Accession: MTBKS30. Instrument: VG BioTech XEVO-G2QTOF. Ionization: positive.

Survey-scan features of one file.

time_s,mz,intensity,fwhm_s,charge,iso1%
757,182.190,3.0e2,9,-,-
757,236.149,2.3e2,11,-,-
757,429.237,2.2e2,4,-,-
757,517.300,2.0e2,6,-,-
757,429.000,1.7e2,4,-,-
757,184.132,1.4e2,12,-,-
758,365.176,2.4e2,9,-,-
758,251.185,1.8e2,10,-,-
758,350.188,1.5e2,6,-,-
759,381.159,2.6e2,8,-,-
759,170.097,2.0e2,10,-,-
759,143.126,1.7e2,10,-,-
759,122.927,1.5e2,5,-,-
759,565.138,1.4e2,8,-,-
759,367.185,3.0e2,12,-,-
759,200.996,2.2e2,6,-,-
759,279.094,2.1e2,25,-,-
759,225.172,1.8e2,8,-,-
759,705.130,1.6e2,8,-,-
759,235.182,1.5e2,6,-,-
759,226.180,1.3e2,5,-,-
760,525.227,3.0e2,9,-,-
760,111.090,3.0e2,5,-,-
760,236.137,2.1e2,7,-,-
761,236.963,4.7e2,17,-,-
761,231.099,3.3e2,8,-,-
761,189.962,1.3e2,5,-,-
763,234.963,4.3e2,9,-,-
763,349.185,3.2e2,8,-,-
763,158.115,1.9e2,6,-,-
763,349.172,2.9e2,8,-,-
763,817.530,2.0e2,4,-,-
763,109.020,1.4e2,8,-,-
763,367.175,1.4e2,6,-,-
763,429.227,1.2e2,9,-,-
764,347.182,2.2e2,5,-,-
764,353.208,2.2e2,2,-,-
764,143.123,2.0e2,4,-,-
764,369.205,1.4e2,9,-,-
764,181.993,1.4e2,6,-,-
765,124.087,4.5e2,9,-,-
765,110.522,2.3e2,15,-,-
765,351.193,2.9e2,6,-,-
765,122.923,1.4e2,6,-,-
765,86.078,1.2e2,17,-,-
766,121.066,1.5e2,5,-,-
766,413.166,1.5e2,5,-,-
767,178.991,4.7e2,8,-,-
767,132.034,2.0e2,6,-,-
767,147.078,1.7e2,5,-,-
769,117.959,4.1e2,4,-,-
769,89.507,4.0e2,8,-,-
769,258.909,3.7e2,6,-,-
769,92.005,3.3e2,5,-,-
769,109.522,3.2e2,7,-,-
769,132.532,3.2e2,6,-,-
769,113.519,3.0e2,5,-,-
769,102.033,2.8e2,5,-,-
769,89.007,1.6e2,5,-,-
769,285.909,1.5e2,5,-,-
771,763.131,1.9e2,7,-,-
772,113.965,2.6e2,3,-,-
772,242.983,2.3e2,6,-,-
772,179.989,2.0e2,3,-,-
772,108.025,1.4e2,5,-,-
772,130.048,1.9e2,1,-,-
772,151.980,1.9e2,7,-,-
772,130.492,1.4e2,4,-,-
772,221.994,1.4e2,3,-,-
773,125.963,2.7e2,6,-,-
773,166.988,2.2e2,5,-,-
773,176.951,3.7e2,3,-,-
773,193.007,1.4e2,3,-,-
773,111.984,1.3e2,4,-,-
774,130.012,3.1e2,2,-,-
774,176.957,2.6e2,2,-,-
774,108.962,2.3e2,3,-,-
774,146.980,1.6e2,2,-,-
774,200.971,1.6e2,6,-,-
774,180.990,1.5e2,1,-,-
774,202.950,1.5e2,3,-,-
774,139.967,1.2e2,4,-,-
774,161.977,2.0e2,2,-,-
775,284.914,4.4e2,4,-,-
775,188.956,1.6e2,2,-,-
775,166.983,1.4e2,3,-,-
775,257.914,2.8e2,1,-,-
775,160.984,2.6e2,3,-,-
775,213.890,1.4e2,2,-,-
775,354.841,3.1e2,3,-,-
775,202.954,2.5e2,2,-,-
775,168.999,2.4e2,3,-,-
775,258.890,2.3e2,2,-,-
775,255.914,2.1e2,1,-,-
775,147.931,2.0e2,1,-,-
775,159.984,1.4e2,6,-,-
776,284.908,4.1e2,3,-,-
776,124.956,1.9e2,3,-,-
776,113.967,2.3e2,1,-,-
776,181.978,2.2e2,3,-,-
776,341.809,2.2e2,3,-,-
776,166.955,1.5e2,3,-,-
776,239.893,1.5e2,3,-,-
776,243.883,2.7e2,4,-,-
776,171.996,2.3e2,2,-,-
776,190.955,2.3e2,2,-,-
776,108.959,1.6e2,1,-,-
776,140.952,3.4e2,12,-,-
776,258.885,2.7e2,4,-,-
776,255.917,2.5e2,1,-,-
776,214.896,1.7e2,2,-,-
777,242.883,3.2e2,5,-,-
777,140.949,2.7e2,8,-,-
777,127.968,1.4e2,5,-,-
777,113.015,1.3e2,21,-,-
777,280.913,2.3e2,6,-,-
778,102.013,3.9e2,5,-,-
778,143.039,3.8e2,6,-,-
778,178.992,2.9e2,7,-,-
778,146.979,2.1e2,4,-,-
778,106.085,1.2e2,6,-,-
778,159.963,1.7e2,6,-,-
778,242.979,1.5e2,3,-,-
778,153.013,1.4e2,16,-,-
780,182.959,4.6e2,7,-,-
780,180.986,2.4e2,8,-,-
780,172.954,2.0e2,6,-,-
780,115.966,1.8e2,5,-,-
780,153.010,1.4e2,9,-,-
780,183.992,1.3e2,7,-,-
780,143.961,1.3e2,6,-,-
780,190.962,1.3e2,14,-,-
780,149.931,2.2e2,11,-,-
780,174.955,2.2e2,7,-,-
780,223.984,2.1e2,6,-,-
780,183.983,2.1e2,5,-,-
780,90.006,1.6e2,3,-,-
780,153.960,1.3e2,6,-,-
781,169.966,4.9e2,12,-,-
781,110.521,4.6e2,11,-,-
781,90.504,3.0e2,6,-,-
781,179.995,1.2e2,5,-,-
782,109.022,3.5e2,10,-,-
782,165.981,2.8e2,11,-,-
782,115.963,2.1e2,14,-,-
782,137.989,1.9e2,6,-,-
782,90.009,1.6e2,3,-,-
782,113.019,1.5e2,4,-,-
782,180.995,1.4e2,4,-,-
782,98.512,3.2e2,13,-,-
782,172.957,2.8e2,10,-,-
782,147.971,1.6e2,10,-,-
782,170.981,1.5e2,7,-,-
783,154.969,3.3e2,7,-,-
783,155.970,2.4e2,4,-,-
783,155.993,1.6e2,8,-,-
783,242.982,1.6e2,6,-,-
783,152.993,1.4e2,4,-,-
784,112.518,2.0e2,5,-,-
784,181.976,1.9e2,6,-,-
784,187.957,1.8e2,16,-,-
784,170.462,1.4e2,9,-,-
784,138.482,1.3e2,4,-,-
785,139.988,3.2e2,7,-,-
785,128.971,2.6e2,38,-,-
785,137.962,1.8e2,14,-,-
785,111.968,1.4e2,10,-,-
785,195.996,4.1e2,8,-,-
785,111.520,1.7e2,8,-,-
785,227.982,1.5e2,7,-,-
788,258.889,2.0e2,11,-,-
788,210.930,1.5e2,7,-,-
788,199.988,4.7e2,22,-,-
788,182.962,4.7e2,8,-,-
788,234.949,2.5e2,5,-,-
788,180.991,1.8e2,16,-,-
788,147.930,1.8e2,15,-,-
789,143.960,3.5e2,11,-,-
789,154.962,2.4e2,5,-,-
789,169.993,1.4e2,2,-,-
789,131.930,1.3e2,13,-,-
790,178.988,1.6e2,10,-,-
790,131.967,2.8e2,8,-,-
790,90.504,2.0e2,5,-,-
790,223.986,1.5e2,3,-,-
791,97.969,3.9e2,9,-,-
791,96.960,3.6e2,6,-,-
791,143.955,2.7e2,3,-,-
792,154.967,4.1e2,8,-,-
792,184.960,1.6e2,8,-,-
792,137.965,1.6e2,10,-,-
792,115.967,1.4e2,7,-,-
792,242.427,1.2e2,9,-,-
793,111.983,2.2e2,19,-,-
793,208.942,2.0e2,6,-,-
793,219.925,1.2e2,7,-,-
794,96.961,4.3e2,8,-,-
794,275.885,1.5e2,9,-,-
795,223.989,2.0e2,6,-,-
795,148.978,1.3e2,5,-,-
